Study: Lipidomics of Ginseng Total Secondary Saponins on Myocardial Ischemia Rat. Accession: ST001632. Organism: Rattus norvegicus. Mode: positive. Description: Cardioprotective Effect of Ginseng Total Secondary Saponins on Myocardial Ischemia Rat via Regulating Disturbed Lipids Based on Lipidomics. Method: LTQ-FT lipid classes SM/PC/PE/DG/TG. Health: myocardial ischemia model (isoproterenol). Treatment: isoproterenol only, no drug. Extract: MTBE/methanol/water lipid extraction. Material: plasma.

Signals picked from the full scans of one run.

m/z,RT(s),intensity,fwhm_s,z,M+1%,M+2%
701.493,62,6.6e3,4,-,-,-
588.410,190,5.0e3,10,1,28,-
696.538,198,5.9e3,4,-,-,-
566.428,203,3.0e3,21,-,-,-
927.662,209,4.7e3,7,1,50,-
815.582,226,6.0e3,13,-,-,-
531.310,227,4.2e3,5,-,-,-
415.169,234,2.5e3,10,-,-,-
703.500,234,1.9e3,9,-,-,-
464.301,243,4.9e3,4,-,-,-
464.301,253,4.4e3,8,-,-,-
533.326,257,2.4e3,4,-,-,-
566.428,280,1.5e3,9,-,-,-
566.428,299,2.6e3,9,-,-,-
466.317,300,6.0e3,5,-,-,-
792.596,300,4.8e3,7,-,-,-
696.539,300,2.6e3,7,-,-,-
703.499,305,1.9e3,13,-,-,-
816.583,308,1.7e3,8,-,-,-
927.663,312,2.3e3,21,1,54,-
696.537,312,1.8e3,8,-,-,-
815.582,315,6.9e3,26,-,-,-
703.500,318,2.1e3,7,-,-,-
793.599,319,1.6e3,26,-,-,-
512.335,325,1.7e3,8,-,-,-
703.503,334,1.5e3,9,-,-,-
696.538,344,3.6e3,16,-,-,-
809.623,344,3.4e3,13,-,-,-
450.321,356,2.3e3,5,-,-,-
594.161,357,3.1e3,19,-,-,-
432.238,360,4.0e3,5,-,-,-
483.249,360,3.9e3,4,-,-,-
589.413,362,1.2e3,17,-,-,-
703.500,398,2.6e3,36,-,-,-
589.413,399,1.5e3,11,-,-,-
681.519,404,1.4e3,11,-,-,-
927.662,405,1.8e3,7,-,-,-
468.309,407,3.1e3,7,-,-,-
410.327,414,4.2e3,5,-,-,-
928.665,418,1.5e3,5,-,-,-
490.291,420,2.0e3,9,-,-,-
595.164,426,1.7e3,13,-,-,-
588.410,428,5.1e3,41,-,-,-
589.413,433,2.4e3,25,-,-,-
512.335,436,3.1e3,7,-,-,-
816.584,438,4.0e3,22,-,-,-
566.428,438,3.9e3,15,-,-,-
701.470,439,1.6e3,20,-,-,-
638.330,442,3.7e3,4,-,-,-
703.500,443,4.0e3,33,-,-,-
496.340,446,4.4e3,6,-,-,-
520.316,448,4.1e3,6,-,-,-
520.351,449,4.4e3,5,-,-,-
494.315,449,3.3e3,4,-,-,-
520.356,449,5.8e3,5,-,-,-
520.359,449,4.8e3,5,-,-,-
696.538,451,5.2e3,15,-,-,-
809.622,454,4.6e3,19,-,-,-
522.399,499,4.8e3,7,-,-,-
522.411,502,6.3e3,6,-,-,-
522.405,502,5.6e3,9,-,-,-
566.428,520,3.3e3,12,-,-,-
594.160,527,2.5e3,19,-,-,-
588.409,528,6.3e3,21,-,-,-
928.667,531,3.2e3,5,-,-,-
524.309,535,5.4e3,8,-,-,-
809.622,539,6.8e3,12,-,-,-
425.215,540,6.5e3,4,-,-,-
696.537,560,5.2e3,15,-,-,-
526.377,562,4.1e3,4,-,-,-
679.490,565,1.9e3,4,-,-,-
589.413,566,3.1e3,14,-,-,-
532.374,570,4.8e3,5,-,-,-
794.603,571,3.4e3,9,-,-,-
503.355,574,3.0e3,5,-,-,-
466.329,577,6.3e3,6,-,-,-
681.518,578,3.5e3,8,-,-,-
566.427,583,6.1e3,26,-,-,-
441.132,602,6.8e3,5,-,-,-
426.218,607,2.9e3,5,-,-,-
876.663,609,6.5e3,5,-,-,-
594.161,614,3.5e3,8,-,-,-
700.556,617,6.6e3,5,-,-,-
749.448,622,4.9e3,4,-,-,-
810.625,622,4.5e3,9,-,-,-
589.413,633,3.4e3,28,-,-,-
701.471,635,2.1e3,9,-,-,-
590.455,637,5.8e3,4,-,-,-
619.481,638,4.5e3,5,-,-,-
426.218,638,3.2e3,19,-,-,-
815.491,647,2.8e3,7,-,-,-
992.746,648,6.1e3,10,-,-,-
681.517,651,5.6e3,3,-,-,-
545.402,651,5.3e3,12,-,-,-
463.319,653,6.2e3,9,-,-,-
566.428,657,5.2e3,9,-,-,-
681.518,660,2.6e3,6,-,-,-
436.342,666,4.7e3,13,-,-,-
804.515,666,4.0e3,7,-,-,-
816.495,674,4.1e3,6,-,-,-
426.218,675,4.7e3,7,-,-,-
817.559,678,5.2e3,11,-,-,-
815.491,680,5.7e3,21,-,-,-
566.428,681,5.5e3,11,-,-,-
624.447,682,5.5e3,4,-,-,-
802.595,686,6.3e3,4,-,-,-
719.570,690,6.2e3,7,-,-,-
810.600,690,5.0e3,4,-,-,-
831.574,691,5.4e3,12,-,-,-
589.413,695,3.5e3,5,-,-,-
447.345,697,3.3e3,6,-,-,-
566.428,703,6.2e3,11,-,-,-
681.518,703,5.7e3,4,-,-,-
920.767,1010,4.8e3,9,-,-,-
810.626,1014,6.6e3,8,-,-,-
930.807,1023,6.9e3,7,-,-,-
867.776,1035,6.8e3,7,-,-,-
589.413,1037,6.4e3,4,-,-,-
957.869,1047,6.3e3,6,-,-,-
896.768,1048,4.6e3,5,-,-,-
804.547,1051,4.5e3,9,-,-,-
759.572,1056,4.4e3,9,-,-,-
898.786,1061,6.5e3,18,-,-,-
679.489,1073,4.8e3,8,-,-,-
811.604,1076,5.7e3,15,-,-,-
920.770,1082,6.2e3,4,-,-,-
838.824,1084,6.9e3,9,-,-,-
759.572,1089,7.0e3,25,-,-,-
1011.915,1091,6.9e3,8,-,-,-
441.188,1091,5.6e3,6,-,-,-
900.802,1096,4.8e3,10,-,-,-
454.293,1096,4.5e3,5,-,-,-
717.466,1098,5.6e3,9,-,-,-
475.326,1098,5.4e3,5,-,-,-
804.546,1106,5.4e3,5,-,-,-
703.499,1115,5.9e3,18,-,-,-
454.293,1120,4.7e3,10,-,-,-
811.604,1123,6.0e3,41,-,-,-
759.573,1126,6.3e3,21,-,-,-
810.626,1127,6.7e3,51,-,-,-
429.240,1127,5.5e3,15,-,-,-
782.570,1130,6.7e3,10,-,-,-
794.603,1138,6.8e3,11,-,-,-
922.789,1142,2.7e3,6,-,-,-
429.240,1149,5.9e3,12,-,-,-
875.789,1153,6.3e3,39,-,-,-
475.326,1154,4.1e3,10,-,-,-
810.625,1157,6.2e3,11,-,-,-
403.233,1158,4.9e3,16,-,-,-
873.774,1159,4.6e3,33,-,-,-
589.414,1164,5.8e3,9,-,-,-
993.880,1164,5.3e3,8,-,-,-
622.577,1170,4.8e3,7,-,-,-
441.189,1172,4.5e3,5,-,-,-
787.604,1174,4.7e3,5,-,-,-
810.626,1175,5.4e3,24,-,-,-
429.240,1177,6.0e3,23,-,-,-
454.293,1184,5.3e3,21,-,-,-
782.569,1186,6.5e3,20,-,-,-
679.489,1190,3.2e3,18,-,-,-
454.293,1203,4.4e3,5,-,-,-
622.577,1203,4.4e3,21,-,-,-
811.604,1206,4.6e3,12,-,-,-
429.240,1207,6.8e3,22,-,-,-
875.791,1209,4.7e3,7,-,-,-
403.233,1210,6.1e3,14,-,-,-
441.189,1210,5.0e3,17,-,-,-
815.490,1210,4.1e3,16,-,-,-
900.803,1212,4.2e3,8,-,-,-
872.770,1216,6.9e3,53,-,-,-
920.772,1216,4.7e3,9,-,-,-
811.604,1217,4.7e3,5,-,-,-
426.218,1226,6.0e3,27,-,-,-
679.489,1226,3.6e3,23,-,-,-
429.240,1229,5.0e3,22,-,-,-
454.293,1230,5.2e3,35,-,-,-
875.790,1234,5.8e3,17,-,-,-
804.546,1234,5.4e3,10,-,-,-
403.233,1237,5.1e3,21,-,-,-
815.492,1246,5.0e3,16,-,-,-
567.430,1247,4.3e3,22,-,-,-
429.240,1249,5.6e3,11,-,-,-
622.576,1252,5.4e3,8,-,-,-
782.569,1252,5.2e3,15,-,-,-
680.494,1253,2.4e3,15,-,-,-
426.218,1254,5.1e3,18,-,-,-
815.491,1273,3.3e3,8,-,-,-
787.605,1274,3.0e3,9,-,-,-
454.293,1283,5.2e3,15,-,-,-
815.491,1284,4.2e3,11,-,-,-
426.218,1285,5.9e3,18,-,-,-
810.625,1286,6.5e3,15,-,-,-
804.547,1289,6.4e3,9,-,-,-
872.770,1293,4.8e3,10,-,-,-
403.232,1296,6.1e3,9,-,-,-
454.293,1297,5.3e3,12,-,-,-
811.603,1301,4.1e3,7,-,-,-
804.546,1304,4.3e3,13,-,-,-
447.345,1306,4.2e3,9,-,-,-
567.431,1307,4.9e3,15,-,-,-
